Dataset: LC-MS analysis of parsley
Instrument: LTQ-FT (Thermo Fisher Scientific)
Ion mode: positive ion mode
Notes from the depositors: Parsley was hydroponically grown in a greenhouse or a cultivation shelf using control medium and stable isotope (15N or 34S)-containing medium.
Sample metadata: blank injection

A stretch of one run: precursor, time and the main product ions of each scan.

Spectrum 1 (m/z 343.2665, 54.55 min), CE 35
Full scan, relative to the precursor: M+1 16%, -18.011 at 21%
mz_values = [325.3510,301.9525,307.1090,297.2654]
intensity_values = [100,8,5,4]

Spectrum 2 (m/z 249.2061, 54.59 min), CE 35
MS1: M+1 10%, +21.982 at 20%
mz_values = [173.0132,114.8952,116.9520,231.0669,174.9913,208.0777]
intensity_values = [100,31,17,16,10,5]

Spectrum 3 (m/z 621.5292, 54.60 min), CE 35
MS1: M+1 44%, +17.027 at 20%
mz_values = [603.9217,254.8756,291.3115,607.6182,567.3520,603.1912,365.3041,586.4585,561.3535,313.0075]
intensity_values = [100,79,78,52,49,49,45,38,31,28]

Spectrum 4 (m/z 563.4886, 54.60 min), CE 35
mz_values = [313.0891,520.4916,546.2339,522.8297,527.3695,255.1107,324.3273,325.3274,480.0664,522.0248,487.3333,227.2434,251.0164,253.0870]
intensity_values = [100,33,30,28,24,22,19,19,19,18,18,17,16,16]

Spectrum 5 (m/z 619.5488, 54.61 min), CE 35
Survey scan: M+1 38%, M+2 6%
mz_values = [601.0911,583.1603,602.6133,601.9505,570.9770,599.9992,591.4625,369.0721,332.9526]
intensity_values = [100,37,33,33,30,25,23,19,14]

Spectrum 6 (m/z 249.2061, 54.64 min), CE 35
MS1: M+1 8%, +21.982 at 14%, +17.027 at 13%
mz_values = [173.0341,114.9314,116.9684,231.1560,175.1003,100.9354]
intensity_values = [100,39,16,14,9,7]

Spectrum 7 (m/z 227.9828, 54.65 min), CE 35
mz_values = [186.9841,209.0570,210.1844,211.1765]
intensity_values = [100,12,11,5]

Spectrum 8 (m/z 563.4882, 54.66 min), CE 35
mz_values = [313.2087,546.2138,554.9326,370.7106,545.5195,255.0626,429.1700,333.1671,489.5412,542.7988,530.9378,451.1884,474.8522,557.5368]
intensity_values = [100,55,46,26,24,23,21,15,15,15,14,14,12,12]

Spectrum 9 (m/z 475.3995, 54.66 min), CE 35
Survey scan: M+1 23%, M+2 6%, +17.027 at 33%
mz_values = [457.2519,429.1565,467.1897,361.3486,317.1242,455.1441,403.4959,254.8929,458.0526]
intensity_values = [100,31,18,17,13,11,11,10,7]

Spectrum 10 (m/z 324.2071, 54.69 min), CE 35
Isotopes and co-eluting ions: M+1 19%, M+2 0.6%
mz_values = [268.1423]
intensity_values = [100]

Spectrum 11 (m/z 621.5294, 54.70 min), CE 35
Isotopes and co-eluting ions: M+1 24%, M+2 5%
mz_values = [313.3904,368.8104,549.2890,523.5369,255.0692,574.9662,283.3439,585.6284,463.1882]
intensity_values = [100,63,53,50,47,47,35,33,30]

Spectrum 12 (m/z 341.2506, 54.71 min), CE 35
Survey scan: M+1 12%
mz_values = [323.2309,299.9060,283.3170,329.2978,247.2769]
intensity_values = [100,7,6,6,5]

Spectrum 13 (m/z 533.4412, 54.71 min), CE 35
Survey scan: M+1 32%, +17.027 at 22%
mz_values = [510.7756,355.3615,296.2625,338.3893,470.2640,311.0870,213.2311,497.3254,515.1373,448.0739,304.8333,341.2030,433.6814]
intensity_values = [100,59,48,45,43,43,40,35,35,30,27,24,22]

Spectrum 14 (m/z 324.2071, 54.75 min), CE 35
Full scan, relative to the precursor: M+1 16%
mz_values = [268.1367]
intensity_values = [100]

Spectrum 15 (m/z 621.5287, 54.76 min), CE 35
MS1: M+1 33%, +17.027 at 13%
mz_values = [606.5588,592.7297,343.4184,600.9861,585.3341,311.9453,427.2805,563.2856,567.8828,461.4647]
intensity_values = [100,85,36,30,28,27,27,25,23,20]

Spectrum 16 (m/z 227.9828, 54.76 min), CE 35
mz_values = [186.9526,206.9713,209.1961,210.1756]
intensity_values = [100,9,9,9]

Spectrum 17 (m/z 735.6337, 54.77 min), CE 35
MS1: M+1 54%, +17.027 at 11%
mz_values = [716.9229,369.3023,479.1450,659.0278,681.0870,553.1614,595.5278,311.0815]
intensity_values = [100,87,72,72,67,64,55,32]

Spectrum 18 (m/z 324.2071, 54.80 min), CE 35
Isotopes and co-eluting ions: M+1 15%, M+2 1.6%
mz_values = [268.1262,212.1404]
intensity_values = [100,4]

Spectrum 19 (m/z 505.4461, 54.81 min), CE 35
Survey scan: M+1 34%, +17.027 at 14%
mz_values = [313.0098,487.4937,461.0219,255.2342,435.2442,485.2696,482.9904,365.2759,177.0969,468.9039,212.7771,477.6906,295.3560,488.2740]
intensity_values = [100,36,34,26,25,21,16,15,13,12,11,11,10,9]

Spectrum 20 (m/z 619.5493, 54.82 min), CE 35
mz_values = [601.3730,577.2751,562.4200,219.1232,588.8868,426.1413,598.1305,503.7103,352.9738,369.0069,591.2143,485.1251,475.0871,445.3139]
intensity_values = [100,83,43,40,37,35,35,35,32,32,30,24,24,22]

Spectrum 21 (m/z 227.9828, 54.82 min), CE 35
mz_values = [186.9296,210.1315,209.1273,108.9368,207.1951,191.1412]
intensity_values = [100,19,12,7,6,6]

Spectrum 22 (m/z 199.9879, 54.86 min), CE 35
mz_values = [158.8807,182.0946]
intensity_values = [100,4]

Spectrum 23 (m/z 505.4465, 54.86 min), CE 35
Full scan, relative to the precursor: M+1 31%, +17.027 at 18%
mz_values = [475.7717,465.7765,487.4884,255.2207,473.3578,469.4473,444.0114,502.6913,486.5822,401.0109,461.7047,460.0379,488.3736]
intensity_values = [100,100,78,67,63,56,41,41,37,34,27,24,21]

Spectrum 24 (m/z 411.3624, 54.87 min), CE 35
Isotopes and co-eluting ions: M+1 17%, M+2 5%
mz_values = [393.2958,370.3865,157.1064,149.1133,389.7568,175.1363,383.4535,355.2906,402.1569,351.1236,327.1310,147.1075,137.0038,367.1108]
intensity_values = [100,31,12,10,9,9,8,7,7,6,6,5,5,5]

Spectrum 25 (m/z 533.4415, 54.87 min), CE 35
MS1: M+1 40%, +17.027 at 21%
mz_values = [515.2187,504.9589,497.3294,495.3785,441.8177,339.3704,261.1385,194.9190,462.7659,177.1552]
intensity_values = [100,30,22,21,20,18,17,16,13,9]

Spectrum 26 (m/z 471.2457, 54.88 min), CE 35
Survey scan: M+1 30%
mz_values = [430.2328,453.3743,443.2136,425.1968,296.6793,452.3358,435.2328,278.1905,447.5373,455.4279,217.9656,247.0431,367.2699,462.4859]
intensity_values = [100,57,44,33,24,21,20,20,20,16,16,15,13,13]

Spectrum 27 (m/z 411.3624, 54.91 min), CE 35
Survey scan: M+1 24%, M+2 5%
mz_values = [393.4459,156.9893,352.3355,375.4434,357.0894,369.7140,239.1871,201.2096,310.3763,257.0756,364.9351,388.0182,399.2868,353.2899]
intensity_values = [100,21,18,15,15,13,11,11,11,10,9,9,9,8]

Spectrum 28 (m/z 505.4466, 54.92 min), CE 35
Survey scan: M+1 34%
mz_values = [313.3158,255.0714,196.7961,486.7525,379.0724,282.3122,370.8901,460.4675,487.4013,415.9161,481.2937,254.1032,447.5099,206.8761]
intensity_values = [100,91,51,48,48,37,37,34,30,23,19,18,16,15]

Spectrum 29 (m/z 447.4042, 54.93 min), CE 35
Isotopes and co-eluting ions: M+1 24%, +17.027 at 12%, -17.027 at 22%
mz_values = [429.0109,383.4146,415.3881,312.9261,197.0001,405.7069,215.1232,417.6987,441.1786,367.2920,424.7065,159.1485,321.3566,359.1468]
intensity_values = [100,61,47,45,39,37,36,34,31,31,28,26,26,26]

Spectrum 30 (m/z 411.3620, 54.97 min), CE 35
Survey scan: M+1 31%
mz_values = [393.3764,370.3781,157.1299,388.4113,251.1286,282.2383,271.1245,171.0474,315.1072,219.2680,323.3398,132.9019,357.4328,144.9283]
intensity_values = [100,26,10,9,9,8,8,8,8,6,5,5,5,5]

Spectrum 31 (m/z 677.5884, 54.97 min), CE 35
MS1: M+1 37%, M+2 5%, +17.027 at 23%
mz_values = [311.2024,668.6367,263.2012,602.0482,454.8584,369.1187,655.4160,335.8409,451.0629,504.2221,630.7490,397.7781]
intensity_values = [100,85,72,67,65,47,37,32,27,26,24,24]

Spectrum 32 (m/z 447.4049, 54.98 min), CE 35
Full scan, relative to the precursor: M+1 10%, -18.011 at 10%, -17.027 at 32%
mz_values = [429.5237,428.8014,313.0685,371.1993,401.2199,419.1698,369.7350,255.3063,165.0572,438.0407,402.2456,403.1265,196.9383,427.4844]
intensity_values = [100,92,86,53,52,42,30,28,25,24,23,23,17,17]

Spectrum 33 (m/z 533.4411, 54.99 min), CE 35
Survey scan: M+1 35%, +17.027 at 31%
mz_values = [515.5530,282.3148,493.9949,436.2530,524.3538,505.4727,491.8071,420.3992,473.2598,512.4360,459.7155,275.2652,497.3630,368.0110]
intensity_values = [100,89,77,54,52,47,44,31,27,23,17,16,16,13]

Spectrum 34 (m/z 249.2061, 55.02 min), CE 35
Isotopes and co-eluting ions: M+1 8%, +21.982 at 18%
mz_values = [172.9651,231.0552,116.9474,174.8740,100.9089]
intensity_values = [100,18,15,11,6]

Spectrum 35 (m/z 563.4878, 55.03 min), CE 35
mz_values = [545.0535,255.0871,270.7769,534.9617,545.6785,548.8423,312.1072,435.7864,525.2414,442.1523,253.7370,519.3511,291.2435,503.5864]
intensity_values = [100,82,76,75,58,54,46,37,34,34,29,29,29,29]

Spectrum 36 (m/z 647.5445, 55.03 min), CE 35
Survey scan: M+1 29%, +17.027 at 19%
mz_values = [450.2354,582.4152,629.1029,584.2941,580.6685,606.1038,568.7399,638.1791,455.5075,309.2311,240.9338,589.3837]
intensity_values = [100,96,81,73,66,59,55,47,47,44,43,36]

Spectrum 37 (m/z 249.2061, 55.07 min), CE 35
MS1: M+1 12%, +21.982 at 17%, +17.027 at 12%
mz_values = [173.0112,114.8454,231.0753,116.9335,174.9720]
intensity_values = [100,32,15,7,7]

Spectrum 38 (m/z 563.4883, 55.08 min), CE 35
mz_values = [313.0989,545.2794,324.9290,309.1968,233.2296,554.5025,536.6387,522.0956,529.2305,456.3903,280.9516,385.2422,254.9107,389.3676]
intensity_values = [100,83,63,39,33,24,24,20,20,18,18,17,15,15]

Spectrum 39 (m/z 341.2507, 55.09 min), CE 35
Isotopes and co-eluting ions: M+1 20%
mz_values = [323.3040,312.3282,300.1592,305.0453]
intensity_values = [100,7,6,5]

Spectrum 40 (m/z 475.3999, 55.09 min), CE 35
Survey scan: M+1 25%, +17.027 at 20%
mz_values = [447.6703,190.2183,255.1950,375.2536,458.3135,455.0761,450.8223,429.2404,434.2400,411.7249,270.2403]
intensity_values = [100,84,79,75,54,53,53,49,40,37,32]

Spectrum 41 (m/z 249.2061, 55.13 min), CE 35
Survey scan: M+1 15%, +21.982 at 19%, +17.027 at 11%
mz_values = [172.9762,114.8979,231.1385,116.8613,100.8587,175.0765,191.0017,221.1289]
intensity_values = [100,41,11,10,7,6,4,4]

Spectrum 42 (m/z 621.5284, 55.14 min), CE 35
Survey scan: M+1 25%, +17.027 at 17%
mz_values = [603.5530,602.4972,313.0626,598.0285,411.9201,383.4171,429.3068,533.3456]
intensity_values = [100,63,43,27,23,21,16,14]

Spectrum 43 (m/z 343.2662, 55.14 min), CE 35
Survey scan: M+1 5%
mz_values = [325.2939,324.3408,307.2796]
intensity_values = [100,27,7]

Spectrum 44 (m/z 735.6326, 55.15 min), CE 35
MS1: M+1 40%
mz_values = [676.5464,715.9551,369.7934,673.2128,290.7736,619.2692,605.4368]
intensity_values = [100,87,51,51,42,37,33]

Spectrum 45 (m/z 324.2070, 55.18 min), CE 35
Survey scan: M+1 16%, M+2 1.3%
mz_values = [268.1585]
intensity_values = [100]

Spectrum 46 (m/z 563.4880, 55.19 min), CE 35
mz_values = [545.0933,370.3716,376.9560,234.0240,175.0755,197.1265,555.0861,313.1920,283.1606,233.1398,506.3053,517.4722,353.3877,522.5560]
intensity_values = [100,31,23,20,19,19,18,18,17,17,14,13,13,13]

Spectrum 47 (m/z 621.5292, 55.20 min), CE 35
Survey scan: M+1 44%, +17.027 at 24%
mz_values = [607.3344,603.0096,604.4102,575.7888,532.7626,589.4362,389.0740,574.7764,580.1078,543.6286,255.1072,435.4077,372.6750,380.7289]
intensity_values = [100,54,43,34,27,27,25,22,21,20,19,18,18,18]

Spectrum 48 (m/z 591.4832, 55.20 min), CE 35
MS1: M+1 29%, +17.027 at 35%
mz_values = [309.3756,573.5539,312.9788,308.7470,399.2697,350.0793,563.3749,546.4308,574.2763,212.9357,572.9107,548.2361,545.6913,497.4352]
intensity_values = [100,29,20,20,16,16,15,14,13,12,11,11,9,8]

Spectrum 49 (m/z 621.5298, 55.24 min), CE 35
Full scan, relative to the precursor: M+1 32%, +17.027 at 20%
mz_values = [312.9919,612.7679,603.0388,328.9200,487.0654,535.5590,603.8584,577.2231,518.7443]
intensity_values = [100,77,72,60,48,46,41,41,41]

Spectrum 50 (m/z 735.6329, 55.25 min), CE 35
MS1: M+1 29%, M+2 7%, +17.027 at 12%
mz_values = [579.1071,451.5891,368.5206,730.3736,339.2025]
intensity_values = [100,93,93,79,65]

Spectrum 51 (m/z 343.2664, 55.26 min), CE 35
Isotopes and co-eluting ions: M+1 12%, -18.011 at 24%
mz_values = [325.3320,301.8223]
intensity_values = [100,7]

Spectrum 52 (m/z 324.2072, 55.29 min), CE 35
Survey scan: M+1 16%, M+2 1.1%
mz_values = [268.2066]
intensity_values = [100]

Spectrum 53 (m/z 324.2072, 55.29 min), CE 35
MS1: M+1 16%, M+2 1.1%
mz_values = [268.1247,269.1469,307.2174]
intensity_values = [100,49,6]

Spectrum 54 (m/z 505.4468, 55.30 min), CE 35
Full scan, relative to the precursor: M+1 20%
mz_values = [254.9021,469.3590,477.2637,312.8562,487.3313,319.3914,309.1017,459.8091,310.3139,371.4230,239.2243,484.9400]
intensity_values = [100,56,54,53,49,31,28,21,20,18,17,12]

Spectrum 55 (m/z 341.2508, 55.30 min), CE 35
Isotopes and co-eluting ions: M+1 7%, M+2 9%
mz_values = [323.1641,247.2351,312.3358,323.9134,299.3287]
intensity_values = [100,8,8,6,5]

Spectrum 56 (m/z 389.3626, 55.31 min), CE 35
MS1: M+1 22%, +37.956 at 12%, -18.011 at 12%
mz_values = [371.3755,312.9601,254.8012,347.8596,343.0179,375.7729,359.1494,283.1923,368.8607,287.3393,372.3014,357.2149,329.1362,216.8282]
intensity_values = [100,43,43,34,24,20,17,15,15,14,14,8,8,7]

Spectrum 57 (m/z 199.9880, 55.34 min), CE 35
mz_values = [158.8726,182.0883,97.0274]
intensity_values = [100,5,4]

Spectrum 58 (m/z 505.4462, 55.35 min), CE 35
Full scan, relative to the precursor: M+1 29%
mz_values = [313.1015,254.8297,487.7513,486.8799,469.4673,436.9396,497.1263,392.1942,417.0932,447.2834,488.3677]
intensity_values = [100,66,55,51,40,24,24,24,23,18,18]

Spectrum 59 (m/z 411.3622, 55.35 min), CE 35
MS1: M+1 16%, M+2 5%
mz_values = [393.2733,175.0273,239.2571,143.9616,162.9474,170.9600,253.2317,389.0995,337.8073,339.2475,396.0019,159.1814,311.2758,383.0416]
intensity_values = [100,19,16,15,13,13,10,8,8,7,7,7,7,6]

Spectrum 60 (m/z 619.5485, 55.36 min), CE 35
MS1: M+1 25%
mz_values = [311.1603,552.3095,459.3853,369.1940,307.0472,363.2992,591.1709,426.8018,309.2620,573.6309,609.8802,588.9410,561.1985,545.0174]
intensity_values = [100,81,69,65,46,40,37,37,34,34,34,31,25,22]

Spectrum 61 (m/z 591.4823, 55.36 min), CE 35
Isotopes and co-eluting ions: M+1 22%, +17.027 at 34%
mz_values = [309.3557,563.2158,370.6551,573.7822,553.2610,524.0017,442.3148,562.2230,582.7237,405.6628,521.1445,414.8654,504.0392,282.9944]
intensity_values = [100,28,27,23,17,16,13,12,11,10,10,9,9,8]

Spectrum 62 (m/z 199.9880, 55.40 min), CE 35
mz_values = [158.8535]
intensity_values = [100]

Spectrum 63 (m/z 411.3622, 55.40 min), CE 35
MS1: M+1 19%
mz_values = [393.4020,157.0953,133.1788,269.8192,291.2650,210.8407,189.1405,349.2469,229.0693,390.8832,261.7938,281.3097,285.2052,173.1229]
intensity_values = [100,10,9,8,8,7,7,7,6,6,6,5,5,5]

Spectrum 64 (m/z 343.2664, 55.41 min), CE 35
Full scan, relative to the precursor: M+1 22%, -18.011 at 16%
mz_values = [325.3437,314.3698,323.7570]
intensity_values = [100,47,5]

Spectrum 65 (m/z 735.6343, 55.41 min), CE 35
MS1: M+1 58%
mz_values = [717.3110,368.7861,644.9853,439.3654,483.5699,659.5150,508.5198,691.1421,595.7847,688.9946]
intensity_values = [100,36,34,33,32,30,25,23,23,21]

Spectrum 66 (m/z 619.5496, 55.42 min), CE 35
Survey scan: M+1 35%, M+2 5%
mz_values = [601.1534,602.2493,310.9209,573.3347,591.8536,418.3376,370.1650,610.6348,561.3329,583.5571,505.4720,565.2997,437.8553,471.9064]
intensity_values = [100,64,48,44,36,35,33,32,30,22,20,20,17,15]

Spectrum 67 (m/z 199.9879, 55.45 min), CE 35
mz_values = [158.9123]
intensity_values = [100]

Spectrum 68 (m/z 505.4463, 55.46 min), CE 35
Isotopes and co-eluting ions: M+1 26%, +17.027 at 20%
mz_values = [313.2512,255.1845,486.9957,356.0245,407.3666,477.8217,439.8185,480.9283,235.2990,464.2965]
intensity_values = [100,55,30,24,21,21,18,13,13,11]

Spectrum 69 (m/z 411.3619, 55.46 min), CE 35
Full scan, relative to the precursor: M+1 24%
mz_values = [393.2743,394.2831,310.3099,364.8935,175.0662,195.0226,352.2627,375.0370,133.1047,199.2293,211.1860,271.2642,228.9842,277.1101]
intensity_values = [100,18,13,12,8,8,8,8,7,5,5,5,5,4]

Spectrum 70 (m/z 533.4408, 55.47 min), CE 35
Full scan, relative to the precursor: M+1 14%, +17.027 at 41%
mz_values = [515.4088,517.9522,487.5850,308.0095,282.2725,325.1362,323.0490,268.3214,477.2008,523.8917,453.8908,516.6865,489.4061,341.2577]
intensity_values = [100,31,29,23,22,21,16,15,15,15,15,14,13,9]

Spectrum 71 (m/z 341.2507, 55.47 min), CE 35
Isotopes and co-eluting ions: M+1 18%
mz_values = [323.3836,322.6744,300.0530,283.2593,331.9113]
intensity_values = [100,9,7,7,6]

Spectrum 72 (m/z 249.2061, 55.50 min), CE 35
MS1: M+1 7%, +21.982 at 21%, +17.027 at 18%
mz_values = [172.9781,114.9513,231.0514,116.9386,175.0891,100.9581,207.9579,202.9933,221.1200]
intensity_values = [100,30,21,13,9,7,7,6,4]

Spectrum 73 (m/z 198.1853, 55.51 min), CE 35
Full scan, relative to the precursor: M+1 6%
mz_values = [96.9958,83.0131,68.9638,121.0208,92.9239,80.9620,107.0045,94.9768,99.9986,113.9581,85.9889,180.1082,124.9255,109.0657]
intensity_values = [100,92,87,81,68,65,64,59,51,39,36,35,34,33]

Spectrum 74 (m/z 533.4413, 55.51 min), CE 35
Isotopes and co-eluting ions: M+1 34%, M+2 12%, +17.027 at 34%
mz_values = [515.2570,505.0797,516.4105,419.1816,437.1988,487.5536,253.0472,519.4524,231.2039,255.0519,315.2635,405.1872]
intensity_values = [100,87,57,43,24,24,24,24,23,21,18,17]

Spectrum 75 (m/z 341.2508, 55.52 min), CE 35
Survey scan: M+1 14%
mz_values = [323.3221,245.1227,299.7122,158.9742,295.0356]
intensity_values = [100,8,6,4,4]

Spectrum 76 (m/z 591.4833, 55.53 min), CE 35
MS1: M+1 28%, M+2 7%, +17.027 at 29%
mz_values = [309.3818,303.2609,572.7675,532.5805,517.8522,485.5189,340.8233]
intensity_values = [100,23,23,12,9,6,6]

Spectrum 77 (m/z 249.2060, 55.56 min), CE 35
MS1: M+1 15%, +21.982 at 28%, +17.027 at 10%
mz_values = [172.9346,114.9096,231.1831,116.8873,174.8829,100.9126,203.0908,193.0836]
intensity_values = [100,38,17,15,8,5,4,4]

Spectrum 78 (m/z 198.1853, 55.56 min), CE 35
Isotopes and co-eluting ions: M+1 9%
mz_values = [97.0440,82.9738,107.0074,80.9316,94.9291,68.9432,93.0132,99.9499,121.0827,110.9131,125.0492,180.1691,128.0880,66.9444]
intensity_values = [100,82,64,49,48,43,42,41,39,32,28,26,23,22]

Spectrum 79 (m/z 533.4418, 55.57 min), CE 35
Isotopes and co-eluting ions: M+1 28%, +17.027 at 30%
mz_values = [515.3066,447.1678,283.3193,385.1110,308.2352,492.0106,505.0916,358.3882,167.0022,496.2599,405.3728]
intensity_values = [100,64,51,45,29,21,21,21,21,19,19]

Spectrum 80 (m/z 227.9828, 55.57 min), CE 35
mz_values = [186.9143,209.0772,210.1105,207.1248,218.7566,112.9598]
intensity_values = [100,16,8,7,5,5]

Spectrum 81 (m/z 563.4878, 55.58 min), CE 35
mz_values = [545.1915,313.0783,517.4807,535.0981,501.2578,549.4721,554.9721,527.6072,526.4640,546.1621,233.1431,325.1920,491.3558,371.0847]
intensity_values = [100,83,65,65,24,24,23,19,19,19,18,18,17,17]

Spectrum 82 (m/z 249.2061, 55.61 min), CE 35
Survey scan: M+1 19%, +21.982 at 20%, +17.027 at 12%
mz_values = [173.0145,114.8989,231.1404,116.9048,175.1392,100.9652,203.1821,193.1411]
intensity_values = [100,42,20,14,12,9,6,5]

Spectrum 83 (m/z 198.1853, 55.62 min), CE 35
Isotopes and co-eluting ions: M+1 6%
mz_values = [83.0069,96.9859,107.0383,80.9418,99.9512,68.8859,121.0188,92.9364,114.0541,94.9819,110.8954,125.0944,134.9987,85.9300]
intensity_values = [100,99,74,55,50,47,44,43,42,41,33,31,27,26]

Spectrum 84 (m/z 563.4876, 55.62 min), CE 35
mz_values = [545.3227,255.1974,313.3536,545.9622,483.4288,388.1523,275.9675,517.1183,299.1663,457.4653,522.6190,447.3500,505.4380,335.7269]
intensity_values = [100,79,66,33,31,29,27,24,23,19,19,17,17,17]

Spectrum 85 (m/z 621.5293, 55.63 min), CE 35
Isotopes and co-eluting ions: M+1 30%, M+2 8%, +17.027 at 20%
mz_values = [603.2585,510.7374,327.3065,375.0544,355.9132,493.1508,435.3803,584.7474,254.9806,534.2497,302.0686]
intensity_values = [100,61,55,34,32,32,32,30,25,21,19]

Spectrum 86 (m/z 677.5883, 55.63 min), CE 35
mz_values = [635.9103,649.1158,446.4545,369.0585]
intensity_values = [100,98,93,81]

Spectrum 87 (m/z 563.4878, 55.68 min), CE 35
mz_values = [313.2333,550.9373,547.6649,545.6967,546.3903,517.0750,532.7185,544.8311,370.4379,371.2405,255.0582,418.8415,427.3289,437.1549]
intensity_values = [100,68,58,49,48,42,38,35,27,22,22,20,19,14]

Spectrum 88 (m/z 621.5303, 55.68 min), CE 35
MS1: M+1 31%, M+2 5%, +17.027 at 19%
mz_values = [603.5222,523.2976,585.4996,594.3337,596.7993,371.1128,493.0865,309.2153,383.1805,588.4687,313.2996,369.7958,221.0768]
intensity_values = [100,38,27,25,25,23,23,23,21,21,21,19,17]

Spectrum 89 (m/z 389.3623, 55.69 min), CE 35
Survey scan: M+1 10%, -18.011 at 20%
mz_values = [371.2112,313.1369,255.0134,353.4375,197.0847,372.4597,317.8221,347.8528,271.1541,344.2232,223.1479,179.2163,325.3177,375.2773]
intensity_values = [100,53,50,32,30,21,21,15,14,12,12,11,11,9]

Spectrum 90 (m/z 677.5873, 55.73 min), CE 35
mz_values = [369.3363,323.3647,615.5458,498.1055,325.2843,655.0305,311.1468,634.3887,428.3715,635.5474]
intensity_values = [100,75,52,43,43,42,37,34,34,33]

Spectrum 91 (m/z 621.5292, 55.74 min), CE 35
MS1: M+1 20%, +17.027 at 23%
mz_values = [313.3160,612.3978,609.8552,554.2249,212.9568,585.1679,505.5623,233.0317,572.5583,603.5023,417.0312,617.5622,599.5049,447.7123]
intensity_values = [100,65,64,56,40,29,27,27,24,24,22,19,17,17]
